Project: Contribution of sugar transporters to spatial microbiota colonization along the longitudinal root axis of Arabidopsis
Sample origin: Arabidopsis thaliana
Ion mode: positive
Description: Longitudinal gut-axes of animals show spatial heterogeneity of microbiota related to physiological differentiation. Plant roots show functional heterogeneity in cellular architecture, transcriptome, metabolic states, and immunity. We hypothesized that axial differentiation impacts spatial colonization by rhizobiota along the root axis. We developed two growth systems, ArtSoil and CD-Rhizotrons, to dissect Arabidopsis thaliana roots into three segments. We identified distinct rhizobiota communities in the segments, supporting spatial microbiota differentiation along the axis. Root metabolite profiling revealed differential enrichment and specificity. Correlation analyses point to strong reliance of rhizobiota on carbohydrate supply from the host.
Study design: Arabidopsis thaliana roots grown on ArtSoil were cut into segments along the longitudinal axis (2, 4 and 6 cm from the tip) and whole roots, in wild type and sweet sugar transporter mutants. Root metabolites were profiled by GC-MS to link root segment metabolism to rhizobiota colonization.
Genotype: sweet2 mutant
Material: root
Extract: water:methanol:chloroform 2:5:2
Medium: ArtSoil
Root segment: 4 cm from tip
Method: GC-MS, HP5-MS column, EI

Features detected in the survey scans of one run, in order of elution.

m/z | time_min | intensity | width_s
81.0 | 7.55 | 1.4e3 | 2
137.0 | 7.55 | 1.4e3 | 2
123.0 | 7.55 | 1.1e3 | 2
163.0 | 7.56 | 4.5e3 | 1
194.9 | 7.56 | 1.6e3 | 2
211.0 | 7.56 | 3.3e3 | 1
256.0 | 7.56 | 2.7e3 | 1
168.0 | 7.59 | 1.7e3 | 2
166.0 | 7.59 | 2.1e3 | 2
151.0 | 7.59 | 4.2e3 | 2
110.0 | 7.64 | 4.6e3 | 2
241.0 | 7.64 | 1.7e3 | 2
355.0 | 7.64 | 1.6e3 | 1
185.0 | 7.64 | 1.6e3 | 2
187.0 | 7.64 | 1.3e3 | 2
140.0 | 7.66 | 4.3e3 | 2
183.0 | 7.66 | 1.7e3 | 2
157.0 | 7.66 | 1.3e3 | 2
266.9 | 7.67 | 1.6e3 | 2
188.0 | 7.67 | 1.6e3 | 2
355.0 | 7.67 | 1.6e3 | 1
114.0 | 7.67 | 1.4e3 | 3
171.0 | 7.67 | 4.5e3 | 2
105.0 | 7.67 | 3.6e3 | 2
88.0 | 7.67 | 3.2e3 | 2
61.0 | 7.67 | 2.7e3 | 2
192.0 | 7.67 | 2.6e3 | 1
86.9 | 7.67 | 2.6e3 | 3
162.9 | 7.67 | 1.5e3 | 1
193.0 | 7.67 | 1.4e3 | 2
190.0 | 7.67 | 1.4e3 | 1
204.0 | 7.67 | 1.3e3 | 2
104.0 | 7.68 | 7.4e3 | 2
100.0 | 7.68 | 6.1e3 | 2
101.0 | 7.68 | 4.7e3 | 2
162.0 | 7.68 | 3.9e3 | 1
116.0 | 7.68 | 3.5e3 | 2
143.0 | 7.68 | 1.7e3 | 3
173.0 | 7.68 | 1.5e3 | 2
172.0 | 7.68 | 1.5e3 | 2
63.9 | 7.68 | 1.1e3 | 3
189.0 | 7.68 | 2.0e3 | 2
226.9 | 7.68 | 1.4e3 | 2
211.0 | 7.69 | 7.1e3 | 1
253.0 | 7.69 | 3.2e3 | 2
236.9 | 7.69 | 1.3e3 | 1
225.0 | 7.69 | 1.2e3 | 2
188.0 | 7.71 | 1.2e3 | 2
216.0 | 7.72 | 1.6e3 | 2
224.0 | 7.73 | 1.1e3 | 1
128.1 | 7.73 | 2.8e3 | 2
111.0 | 7.73 | 2.3e3 | 2
210.0 | 7.73 | 1.6e3 | 2
141.2 | 7.73 | 8.7e3 | 2
97.1 | 7.73 | 6.2e3 | 2
140.1 | 7.73 | 4.7e3 | 2
82.0 | 7.73 | 3.4e3 | 1
67.0 | 7.73 | 3.2e3 | 2
68.0 | 7.73 | 2.3e3 | 2
151.0 | 7.74 | 1.2e3 | 2
89.0 | 7.77 | 2.6e3 | 1
145.0 | 7.78 | 2.5e3 | 1
201.0 | 7.79 | 1.3e3 | 1
150.0 | 7.80 | 2.1e3 | 2
112.1 | 7.80 | 8.7e3 | 2
181.0 | 7.80 | 6.5e3 | 2
82.0 | 7.80 | 2.3e3 | 2
152.0 | 7.80 | 1.5e3 | 2
228.0 | 7.80 | 1.3e3 | 2
109.0 | 7.82 | 1.2e3 | 4
169.0 | 7.82 | 6.3e3 | 2
95.0 | 7.82 | 1.8e3 | 2
66.9 | 7.83 | 1.8e3 | 24
89.0 | 7.86 | 2.4e3 | 2
216.1 | 7.86 | 1.5e3 | 2
171.0 | 7.88 | 1.0e3 | 2
98.1 | 7.89 | 5.3e3 | 2
112.1 | 7.89 | 5.1e3 | 2
99.1 | 7.89 | 4.9e3 | 2
113.1 | 7.89 | 4.5e3 | 2
214.1 | 7.90 | 1.7e3 | 1
88.0 | 7.92 | 2.3e3 | 2
72.1 | 7.92 | 9.1e3 | 2
91.0 | 7.92 | 4.3e3 | 2
86.0 | 7.92 | 2.6e3 | 2
198.0 | 7.92 | 1.9e3 | 2
200.0 | 7.92 | 1.5e3 | 1
120.0 | 7.92 | 1.4e3 | 1
121.0 | 7.92 | 1.4e3 | 1
118.0 | 7.92 | 5.0e3 | 2
116.0 | 7.92 | 4.8e3 | 1
143.0 | 7.92 | 4.0e3 | 1
108.0 | 7.92 | 3.5e3 | 1
62.9 | 7.92 | 2.5e3 | 2
195.0 | 7.92 | 2.3e3 | 1
109.0 | 7.92 | 1.8e3 | 2
231.9 | 7.92 | 1.5e3 | 1
104.0 | 7.92 | 1.4e3 | 1
83.1 | 7.93 | 3.6e3 | 2
81.0 | 7.93 | 1.6e3 | 3
173.0 | 7.93 | 1.2e3 | 2
132.0 | 7.93 | 5.3e3 | 2
145.0 | 7.93 | 1.6e3 | 2
215.1 | 7.93 | 7.3e3 | 1
95.0 | 7.94 | 1.5e3 | 10
129.0 | 7.96 | 1.3e3 | 4
369.1 | 7.96 | 8.4e3 | 2
264.9 | 7.96 | 3.0e3 | 2
248.9 | 7.96 | 1.5e3 | 2
265.0 | 7.97 | 2.3e3 | 2
207.9 | 7.97 | 1.1e3 | 2
265.9 | 7.97 | 1.0e3 | 1
86.0 | 7.98 | 2.9e3 | 2
125.1 | 7.98 | 1.3e3 | 2
70.1 | 7.99 | 8.1e3 | 2
141.1 | 7.99 | 4.7e3 | 1
99.1 | 7.99 | 3.8e3 | 2
140.1 | 7.99 | 3.3e3 | 1
112.1 | 7.99 | 2.2e3 | 2
155.1 | 7.99 | 1.0e3 | 1
218.1 | 7.99 | 7.5e3 | 1
100.0 | 7.99 | 2.5e3 | 3
89.0 | 7.99 | 1.8e3 | 2
101.0 | 7.99 | 2.0e3 | 2
138.9 | 8.03 | 1.8e3 | 1
193.0 | 8.03 | 8.2e3 | 1
261.0 | 8.03 | 1.2e3 | 1
87.0 | 8.04 | 2.5e3 | 2
128.0 | 8.04 | 2.1e3 | 2
282.9 | 8.04 | 1.1e3 | 5
105.1 | 8.04 | 7.2e3 | 2
86.0 | 8.05 | 2.2e3 | 2
221.0 | 8.07 | 1.3e3 | 2
98.0 | 8.08 | 2.2e3 | 2
125.0 | 8.08 | 1.6e3 | 1
97.0 | 8.08 | 2.4e3 | 2
139.0 | 8.09 | 1.5e3 | 2
217.0 | 8.09 | 1.6e3 | 2
135.9 | 8.09 | 1.3e3 | 2
120.9 | 8.09 | 1.1e3 | 1
243.0 | 8.10 | 7.7e3 | 1
135.0 | 8.10 | 5.9e3 | 2
180.9 | 8.10 | 5.3e3 | 1
225.0 | 8.10 | 4.6e3 | 1
226.0 | 8.10 | 3.9e3 | 2
194.9 | 8.10 | 3.5e3 | 1
136.9 | 8.10 | 2.5e3 | 1
182.9 | 8.10 | 2.0e3 | 1
166.9 | 8.10 | 1.4e3 | 2
196.0 | 8.10 | 1.2e3 | 1
196.9 | 8.10 | 1.8e3 | 1
178.9 | 8.10 | 1.2e3 | 1
192.9 | 8.10 | 1.1e3 | 2
158.9 | 8.11 | 1.6e3 | 1
111.0 | 8.12 | 2.1e3 | 2
68.0 | 8.13 | 1.1e3 | 4
110.0 | 8.14 | 4.2e3 | 2
82.0 | 8.14 | 1.1e3 | 2
180.0 | 8.15 | 5.9e3 | 1
379.1 | 8.15 | 4.0e3 | 1
322.0 | 8.15 | 2.1e3 | 1
224.0 | 8.15 | 1.2e3 | 2
353.0 | 8.16 | 1.3e3 | 2
74.0 | 8.16 | 6.6e3 | 2
186.0 | 8.16 | 2.7e3 | 2
250.9 | 8.16 | 2.0e3 | 1
205.0 | 8.16 | 1.9e3 | 1
192.9 | 8.16 | 1.5e3 | 2
99.0 | 8.16 | 9.1e3 | 2
265.0 | 8.16 | 8.7e3 | 1
248.9 | 8.16 | 5.0e3 | 1
100.0 | 8.16 | 3.3e3 | 2
132.0 | 8.16 | 3.3e3 | 2
204.0 | 8.16 | 1.9e3 | 2
249.9 | 8.16 | 1.5e3 | 1
114.0 | 8.16 | 1.4e3 | 2
156.9 | 8.16 | 1.1e3 | 1
87.0 | 8.17 | 3.3e3 | 2
135.0 | 8.18 | 3.0e3 | 3
108.0 | 8.18 | 1.3e3 | 3
209.0 | 8.21 | 2.2e3 | 2
181.0 | 8.21 | 1.2e3 | 2
221.0 | 8.23 | 2.2e3 | 1
98.1 | 8.23 | 2.7e3 | 2
144.0 | 8.25 | 1.1e3 | 2
248.0 | 8.26 | 2.3e3 | 2
101.0 | 8.27 | 7.5e3 | 1
88.0 | 8.27 | 3.3e3 | 1
60.9 | 8.27 | 2.2e3 | 3
89.0 | 8.28 | 3.5e3 | 2
145.0 | 8.28 | 3.3e3 | 2
235.1 | 8.28 | 1.7e3 | 1
102.0 | 8.28 | 1.6e3 | 4
192.0 | 8.28 | 1.2e3 | 2
100.0 | 8.28 | 4.3e3 | 2
94.9 | 8.28 | 2.2e3 | 2
205.0 | 8.28 | 2.1e3 | 2
95.0 | 8.28 | 1.7e3 | 2
140.0 | 8.29 | 1.2e3 | 4
194.0 | 8.32 | 4.7e3 | 1
136.0 | 8.32 | 4.4e3 | 2
98.1 | 8.32 | 2.7e3 | 5
89.3 | 8.32 | 1.8e3 | 1
193.0 | 8.32 | 1.2e3 | 2
228.0 | 8.32 | 6.1e3 | 2
137.0 | 8.32 | 1.6e3 | 2
194.9 | 8.32 | 1.4e3 | 2
227.0 | 8.33 | 2.7e3 | 1
336.0 | 8.33 | 9.0e3 | 1
242.1 | 8.33 | 6.4e3 | 1
241.0 | 8.33 | 4.6e3 | 1
243.0 | 8.33 | 2.2e3 | 2
211.0 | 8.33 | 2.0e3 | 2
225.0 | 8.33 | 1.5e3 | 1
154.0 | 8.35 | 1.3e3 | 6
113.1 | 8.36 | 5.3e3 | 2
155.1 | 8.36 | 3.0e3 | 2
112.1 | 8.36 | 2.8e3 | 2
144.1 | 8.36 | 1.9e3 | 2
217.0 | 8.37 | 3.5e3 | 2
125.0 | 8.39 | 1.1e3 | 2
140.1 | 8.39 | 2.6e3 | 2
326.9 | 8.39 | 1.1e3 | 2
114.0 | 8.40 | 1.3e3 | 4
229.0 | 8.40 | 1.1e3 | 1
142.1 | 8.40 | 1.5e3 | 3
209.0 | 8.41 | 1.3e3 | 2
143.0 | 8.42 | 1.9e3 | 2
144.0 | 8.42 | 1.3e3 | 3
64.0 | 8.42 | 8.7e3 | 2
133.0 | 8.42 | 8.3e3 | 2
145.1 | 8.42 | 7.1e3 | 1
129.0 | 8.42 | 6.9e3 | 2
116.0 | 8.42 | 5.6e3 | 3
118.0 | 8.42 | 4.3e3 | 2
160.1 | 8.42 | 3.0e3 | 1
104.0 | 8.42 | 2.9e3 | 2
89.0 | 8.42 | 2.3e3 | 2
90.0 | 8.42 | 1.3e3 | 2
161.0 | 8.42 | 1.2e3 | 2
173.0 | 8.42 | 1.1e3 | 2
103.0 | 8.42 | 6.4e3 | 2
63.0 | 8.42 | 2.2e3 | 2
102.0 | 8.42 | 2.0e3 | 2
113.1 | 8.45 | 5.6e3 | 2
140.1 | 8.45 | 2.4e3 | 2
146.0 | 8.45 | 2.1e3 | 3
141.1 | 8.45 | 7.0e3 | 2
67.0 | 8.45 | 2.4e3 | 4
96.0 | 8.45 | 2.3e3 | 2
84.1 | 8.46 | 8.2e3 | 2
70.1 | 8.46 | 7.5e3 | 2
155.1 | 8.46 | 4.9e3 | 2
97.0 | 8.46 | 3.7e3 | 2
154.1 | 8.46 | 1.7e3 | 2
198.1 | 8.46 | 1.2e3 | 2
183.0 | 8.46 | 1.2e3 | 2
109.1 | 8.46 | 1.1e3 | 2
132.0 | 8.46 | 9.1e3 | 2
157.0 | 8.46 | 1.9e3 | 1
61.0 | 8.46 | 1.7e3 | 2
173.0 | 8.46 | 1.7e3 | 1
111.0 | 8.46 | 1.5e3 | 2
129.0 | 8.46 | 6.0e3 | 2
145.0 | 8.46 | 3.7e3 | 2
228.0 | 8.48 | 7.9e3 | 1
98.1 | 8.49 | 3.2e3 | 2
125.0 | 8.49 | 2.1e3 | 2
211.0 | 8.50 | 2.2e3 | 2
195.0 | 8.50 | 1.1e3 | 2
171.1 | 8.50 | 3.4e3 | 1
205.1 | 8.50 | 1.8e3 | 1
186.0 | 8.52 | 1.5e3 | 2
165.0 | 8.52 | 2.1e3 | 1
272.0 | 8.53 | 1.1e3 | 1
101.0 | 8.57 | 2.3e3 | 2
101.9 | 8.57 | 1.7e3 | 2
188.0 | 8.57 | 1.5e3 | 1
262.1 | 8.57 | 4.3e3 | 1
114.0 | 8.57 | 2.2e3 | 2
298.0 | 8.57 | 1.5e3 | 1
87.0 | 8.57 | 2.5e3 | 2
172.0 | 8.57 | 1.8e3 | 2
116.0 | 8.57 | 1.2e3 | 2
259.0 | 8.58 | 4.3e3 | 1
128.0 | 8.58 | 2.3e3 | 2
189.0 | 8.58 | 2.0e3 | 2
144.0 | 8.58 | 1.5e3 | 2
179.9 | 8.58 | 2.2e3 | 2
271.0 | 8.58 | 1.4e3 | 1
201.1 | 8.61 | 2.3e3 | 1
258.0 | 8.62 | 1.3e3 | 1
126.1 | 8.64 | 8.4e3 | 3
155.1 | 8.64 | 8.1e3 | 2
83.1 | 8.64 | 5.5e3 | 2
128.1 | 8.64 | 5.0e3 | 2
112.1 | 8.64 | 4.9e3 | 2
156.1 | 8.64 | 4.8e3 | 1
68.1 | 8.64 | 2.4e3 | 2
82.0 | 8.64 | 2.0e3 | 2
141.0 | 8.64 | 1.7e3 | 2
173.1 | 8.64 | 4.9e3 | 2
98.0 | 8.64 | 3.5e3 | 2
97.0 | 8.64 | 3.2e3 | 2
111.0 | 8.64 | 3.1e3 | 2
169.1 | 8.64 | 3.0e3 | 2
140.0 | 8.64 | 1.2e3 | 2
100.0 | 8.65 | 2.2e3 | 3
81.0 | 8.65 | 1.4e3 | 4
174.0 | 8.65 | 1.4e3 | 2
125.0 | 8.65 | 1.2e3 | 3
293.1 | 8.65 | 3.8e3 | 1
154.0 | 8.65 | 1.4e3 | 2
156.9 | 8.65 | 1.0e3 | 2
116.0 | 8.65 | 8.3e3 | 1
104.0 | 8.65 | 8.1e3 | 2
101.0 | 8.65 | 6.4e3 | 2
217.1 | 8.65 | 4.9e3 | 1
176.0 | 8.65 | 4.5e3 | 2
106.0 | 8.65 | 3.2e3 | 2
88.0 | 8.65 | 2.5e3 | 2
295.0 | 8.65 | 1.6e3 | 2
197.0 | 8.66 | 8.8e3 | 1
89.0 | 8.66 | 8.5e3 | 1
107.0 | 8.66 | 8.3e3 | 2
178.0 | 8.66 | 8.0e3 | 2
175.0 | 8.66 | 7.4e3 | 2
145.0 | 8.66 | 7.4e3 | 1
239.0 | 8.66 | 7.2e3 | 1
120.0 | 8.66 | 6.6e3 | 2
287.0 | 8.66 | 4.3e3 | 2
91.0 | 8.66 | 4.1e3 | 2
102.0 | 8.66 | 3.9e3 | 1
297.1 | 8.66 | 3.4e3 | 2
138.9 | 8.66 | 2.8e3 | 2
89.9 | 8.66 | 2.8e3 | 2
159.0 | 8.66 | 2.6e3 | 2
93.0 | 8.66 | 2.4e3 | 2
197.9 | 8.66 | 1.9e3 | 2
387.0 | 8.66 | 1.8e3 | 1
281.0 | 8.66 | 1.5e3 | 3
252.0 | 8.66 | 1.5e3 | 2
95.0 | 8.66 | 1.4e3 | 3
359.0 | 8.66 | 1.1e3 | 2
373.1 | 8.66 | 4.1e3 | 2
224.1 | 8.66 | 3.2e3 | 2
236.9 | 8.66 | 2.7e3 | 1
162.0 | 8.66 | 1.9e3 | 2
96.0 | 8.66 | 1.9e3 | 3
143.0 | 8.66 | 1.9e3 | 2
311.0 | 8.66 | 1.1e3 | 1
161.0 | 8.66 | 7.8e3 | 2
215.1 | 8.66 | 2.5e3 | 2
91.9 | 8.66 | 1.3e3 | 2
296.1 | 8.66 | 1.1e3 | 1
280.1 | 8.67 | 1.2e3 | 2
265.0 | 8.67 | 1.1e3 | 1
224.0 | 8.70 | 3.4e3 | 2
254.1 | 8.70 | 2.9e3 | 2
238.0 | 8.70 | 2.3e3 | 2
110.0 | 8.70 | 2.9e3 | 5
247.0 | 8.70 | 1.3e3 | 1
217.0 | 8.70 | 1.2e3 | 2
286.0 | 8.71 | 2.8e3 | 1
144.0 | 8.71 | 2.6e3 | 2
146.1 | 8.72 | 5.8e3 | 2
141.1 | 8.73 | 1.6e3 | 2
113.1 | 8.73 | 4.1e3 | 2
145.0 | 8.73 | 3.0e3 | 2
142.0 | 8.73 | 2.9e3 | 1
98.0 | 8.73 | 2.0e3 | 2
157.0 | 8.73 | 1.1e3 | 2
99.1 | 8.73 | 4.8e3 | 3
115.0 | 8.73 | 3.8e3 | 2
61.0 | 8.73 | 2.7e3 | 2
156.0 | 8.73 | 1.3e3 | 2
181.0 | 8.75 | 3.6e3 | 2
108.9 | 8.75 | 1.1e3 | 2
155.0 | 8.76 | 3.4e3 | 3
143.0 | 8.76 | 2.5e3 | 2
136.9 | 8.76 | 1.3e3 | 1
162.9 | 8.76 | 1.2e3 | 2
198.0 | 8.77 | 2.9e3 | 2
227.9 | 8.77 | 1.5e3 | 2
199.0 | 8.78 | 1.3e3 | 1
211.1 | 8.78 | 5.4e3 | 2
265.0 | 8.78 | 1.5e3 | 2
195.0 | 8.78 | 1.1e3 | 2
252.0 | 8.78 | 1.1e3 | 2
68.0 | 8.78 | 2.7e3 | 2
280.1 | 8.78 | 1.3e3 | 2
236.0 | 8.78 | 1.3e3 | 2
112.0 | 8.79 | 2.3e3 | 2
185.0 | 8.79 | 1.4e3 | 2
152.9 | 8.80 | 1.5e3 | 2
429.0 | 8.80 | 1.5e3 | 2
341.0 | 8.80 | 3.4e3 | 1
156.9 | 8.81 | 1.2e3 | 2
180.0 | 8.83 | 7.8e3 | 2
136.0 | 8.83 | 4.1e3 | 2
